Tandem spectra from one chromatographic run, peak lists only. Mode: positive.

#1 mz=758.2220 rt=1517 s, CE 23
high:
299.0618,355.0694,359.0288,415.0367,429.0886,503.1065
mid:
80.9481,149.0451,167.0556,221.0844,225.0435,239.0951,281.0509,295.1042,341.0188,758.2235
low:
107.9671,128.0050,174.9586,292.9167,440.7937,700.4494

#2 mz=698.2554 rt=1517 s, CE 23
high:
77.0787,180.9245,221.0845,239.0953,295.1032,330.0047,369.1223,578.0078,604.9852

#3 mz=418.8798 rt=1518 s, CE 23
high:
65.1595,88.5200,98.7488,103.6923,105.4938,109.6143,126.4772,174.6507,186.7061,232.9419,320.6253,350.8935

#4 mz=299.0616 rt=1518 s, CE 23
high:
51.9517,63.0330,70.9947,78.9173,99.9442,132.8468,170.0928,264.9687,282.9953,299.0620

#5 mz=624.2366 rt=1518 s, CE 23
high:
73.1057,85.1011,158.8941,202.0656,379.7269,468.0963,572.6481

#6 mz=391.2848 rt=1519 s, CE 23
high:
60.9618,61.0030,86.9043,173.0008,207.9395

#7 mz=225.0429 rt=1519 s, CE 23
high:
225.0434
mid:
102.9133,107.9753,107.9908

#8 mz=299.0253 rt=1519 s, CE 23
high:
51.5827,58.2723,67.6494,77.4527,83.2227,83.5019,85.7654,97.3271,105.0761,136.6202,152.5267

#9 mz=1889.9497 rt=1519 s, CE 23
high:
231.6264,350.4704,395.6170,448.4439,775.4669,1040.7401,1164.3713,1508.9795

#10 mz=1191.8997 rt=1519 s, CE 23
high:
134.6353,208.2249,220.0299,238.5407,239.3783,283.4856,1133.0114

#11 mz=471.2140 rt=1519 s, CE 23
high:
471.2142
mid:
225.0481,335.2421,455.4113

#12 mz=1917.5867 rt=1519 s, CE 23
high:
154.7073,182.2813,209.7839,494.8845,826.4990,1098.7555,1171.1471,1228.6514,1511.8328,1557.4257,1812.7485

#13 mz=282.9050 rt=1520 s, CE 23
high:
53.7184,53.9936,63.3105,78.1841,78.9378,134.4975,145.6925

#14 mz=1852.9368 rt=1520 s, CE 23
high:
166.6022,181.5274,448.9048,473.2220,512.2057,692.7466,1523.0063

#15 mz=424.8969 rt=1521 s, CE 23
high:
95.9084,164.8041,182.0248,309.3267

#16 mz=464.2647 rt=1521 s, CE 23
high:
79.9389,185.0592,394.2877,426.9992,451.0537

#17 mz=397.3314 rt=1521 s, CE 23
high:
58.9800,148.1484,248.1022,290.1015,397.3308

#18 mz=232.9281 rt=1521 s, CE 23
high:
56.0399,199.1051

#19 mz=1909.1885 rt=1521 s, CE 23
high:
152.4725,217.1045,261.3620,322.5539,323.7461,339.0614,554.6346,607.3260,654.1948,709.7708,1057.1199

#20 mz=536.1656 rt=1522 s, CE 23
high:
58.8910,162.9774,231.0391,281.0523,294.0526,299.0615,415.0362,489.5201,494.5386

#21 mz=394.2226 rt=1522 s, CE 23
high:
122.0928,162.1582,340.7701

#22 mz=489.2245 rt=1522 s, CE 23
high:
489.2247
mid:
54.4835,64.3000,70.7420,81.5658,81.6978,128.6697,285.2426,342.5885

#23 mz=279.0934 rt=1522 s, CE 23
high:
62.9872,279.0936
mid:
84.8904,126.8338,187.2170

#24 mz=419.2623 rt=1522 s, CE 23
high:
130.8557,155.8952,197.2436,251.9377,319.7449,358.2790,378.0742,382.6867

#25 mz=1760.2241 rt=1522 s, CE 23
high:
164.6584,186.1074,207.0551,252.9153,349.6960,378.8185,397.3748,402.8607,405.6615,410.6126,482.8730,564.5760,624.5424,768.9432

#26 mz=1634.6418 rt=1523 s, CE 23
high:
165.4990,203.9719,232.6491,589.0783,627.6736,669.6063

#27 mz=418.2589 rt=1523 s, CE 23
high:
56.1101,58.6736,60.4902,62.0418,70.0272,73.6603,95.3677,101.8309,107.6786,127.7382,201.0361

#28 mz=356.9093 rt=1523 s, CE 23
high:
54.9038,76.9692,158.0523,192.9064,206.0328,250.8322,287.0072

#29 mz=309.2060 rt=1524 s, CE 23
high:
60.2885,62.9158,70.2026,71.3310,77.7168,88.3158,88.6907,132.5512,203.4293,230.8789,309.2057

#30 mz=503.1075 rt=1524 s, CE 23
high:
299.0620,415.0360
mid:
77.0957,91.9016,127.0622,218.7491,259.0294,281.0526,290.0829

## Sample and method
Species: Homo sapiens
Mass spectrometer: Thermo Orbitrap Exploris 240
Material: cultured fibroblast cells
Time: 72 hours post infection
Strain: HFF-hTERT fibroblasts
Treatment: mock infection
Sample: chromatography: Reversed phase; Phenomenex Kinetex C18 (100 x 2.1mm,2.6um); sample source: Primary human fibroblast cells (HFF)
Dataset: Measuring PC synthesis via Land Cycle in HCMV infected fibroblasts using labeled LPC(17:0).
